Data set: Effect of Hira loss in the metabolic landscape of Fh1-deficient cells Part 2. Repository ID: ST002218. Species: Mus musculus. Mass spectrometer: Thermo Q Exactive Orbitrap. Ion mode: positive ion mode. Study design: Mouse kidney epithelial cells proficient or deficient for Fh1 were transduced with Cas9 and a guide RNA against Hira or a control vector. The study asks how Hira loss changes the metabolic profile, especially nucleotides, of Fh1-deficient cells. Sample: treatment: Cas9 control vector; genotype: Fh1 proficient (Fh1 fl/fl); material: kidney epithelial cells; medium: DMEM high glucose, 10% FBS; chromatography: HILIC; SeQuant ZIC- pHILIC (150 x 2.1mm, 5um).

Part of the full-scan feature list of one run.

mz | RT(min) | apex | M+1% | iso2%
496.806 | 1.41 | 5.1e5 | - | -
413.253 | 1.41 | 5.0e5 | - | -
503.295 | 1.41 | 4.5e5 | - | -
480.308 | 1.41 | 4.2e5 | - | -
696.438 | 1.41 | 4.2e5 | - | -
418.361 | 1.41 | 3.0e5 | - | -
411.237 | 1.41 | 2.9e5 | - | -
564.359 | 1.43 | 1.3e6 | - | -
326.253 | 1.43 | 1.3e6 | - | -
315.174 | 1.43 | 1.2e6 | 30 | -
379.248 | 1.43 | 1.1e6 | - | -
544.339 | 1.43 | 9.0e5 | - | -
252.180 | 1.43 | 8.4e5 | - | -
288.253 | 1.43 | 8.0e5 | - | -
377.233 | 1.43 | 7.5e5 | - | -
526.293 | 1.43 | 7.0e5 | - | -
508.376 | 1.43 | 6.8e5 | - | -
249.170 | 1.43 | 6.1e5 | - | -
568.339 | 1.43 | 5.8e5 | - | -
550.386 | 1.43 | 5.4e5 | - | -
163.111 | 1.43 | 4.7e5 | - | -
243.183 | 1.43 | 4.2e5 | - | -
221.096 | 1.43 | 3.8e5 | - | -
249.206 | 1.43 | 3.3e5 | - | -
412.269 | 1.43 | 3.2e5 | - | -
195.138 | 1.43 | 3.1e5 | - | -
528.309 | 1.43 | 3.1e5 | - | -
344.316 | 1.43 | 2.6e5 | - | -
224.185 | 1.45 | 1.3e6 | - | -
359.149 | 1.45 | 1.1e6 | - | -
329.153 | 1.45 | 1.0e6 | - | -
343.169 | 1.45 | 5.7e5 | - | -
466.329 | 1.45 | 5.3e5 | - | -
118.065 | 1.45 | 4.5e5 | - | -
221.138 | 1.45 | 4.3e5 | - | -
430.265 | 1.45 | 4.2e5 | - | -
355.220 | 1.45 | 3.4e5 | - | -
231.159 | 1.45 | 3.1e5 | - | -
339.180 | 1.45 | 2.4e5 | - | -
204.105 | 1.47 | 9.2e5 | - | -
149.060 | 1.47 | 7.3e5 | - | -
163.133 | 1.47 | 7.1e5 | - | -
105.033 | 1.47 | 6.6e5 | - | -
482.324 | 1.47 | 6.0e5 | - | -
419.240 | 1.47 | 5.8e5 | - | -
167.107 | 1.47 | 4.4e5 | - | -
131.107 | 1.47 | 4.2e5 | - | -
228.196 | 1.47 | 3.9e5 | - | -
211.133 | 1.47 | 3.8e5 | - | -
225.148 | 1.47 | 3.7e5 | - | -
249.185 | 1.47 | 3.6e5 | - | -
335.279 | 1.47 | 3.1e5 | - | -
258.279 | 1.47 | 3.1e5 | - | -
229.143 | 1.47 | 2.5e5 | - | -
237.169 | 1.49 | 7.7e5 | - | -
452.277 | 1.49 | 7.2e5 | - | -
208.154 | 1.49 | 6.8e5 | - | -
244.191 | 1.49 | 6.6e5 | - | -
226.180 | 1.49 | 5.2e5 | - | -
153.091 | 1.49 | 5.1e5 | - | -
371.326 | 1.49 | 5.1e5 | - | -
438.298 | 1.49 | 4.6e5 | - | -
510.356 | 1.49 | 3.9e5 | - | -
115.075 | 1.49 | 3.8e5 | - | -
268.212 | 1.49 | 3.7e5 | - | -
171.101 | 1.49 | 3.5e5 | - | -
272.258 | 1.49 | 3.0e5 | - | -
288.290 | 1.49 | 2.8e5 | - | -
413.324 | 1.49 | 2.6e5 | - | -
213.112 | 1.49 | 2.4e5 | - | -
230.248 | 1.51 | 1.0e6 | - | -
145.134 | 1.51 | 8.0e5 | - | -
480.345 | 1.51 | 5.0e5 | - | -
245.186 | 1.51 | 4.6e5 | - | -
530.280 | 1.51 | 3.9e5 | - | -
400.342 | 1.51 | 2.7e5 | - | -
508.340 | 1.51 | 2.7e5 | - | -
327.201 | 1.53 | 1.0e6 | - | -
223.154 | 1.53 | 9.6e5 | - | -
146.117 | 1.53 | 9.1e5 | - | -
183.102 | 1.53 | 8.4e5 | - | -
490.286 | 1.53 | 4.6e5 | - | -
175.133 | 1.53 | 4.1e5 | - | -
180.102 | 1.53 | 4.0e5 | - | -
318.300 | 1.53 | 3.8e5 | - | -
158.118 | 1.53 | 3.6e5 | - | -
187.096 | 1.53 | 3.6e5 | - | -
135.101 | 1.53 | 3.4e5 | - | -
155.107 | 1.53 | 3.3e5 | - | -
109.101 | 1.53 | 2.7e5 | - | -
172.133 | 1.53 | 2.7e5 | - | -
402.233 | 1.55 | 1.4e6 | - | -
256.131 | 1.55 | 1.3e6 | - | -
231.170 | 1.55 | 1.3e6 | - | -
209.138 | 1.55 | 1.2e6 | - | -
228.123 | 1.55 | 1.1e6 | - | -
235.117 | 1.55 | 8.4e5 | - | -
340.196 | 1.55 | 7.7e5 | - | -
133.086 | 1.55 | 7.3e5 | - | -
446.260 | 1.55 | 7.2e5 | - | -
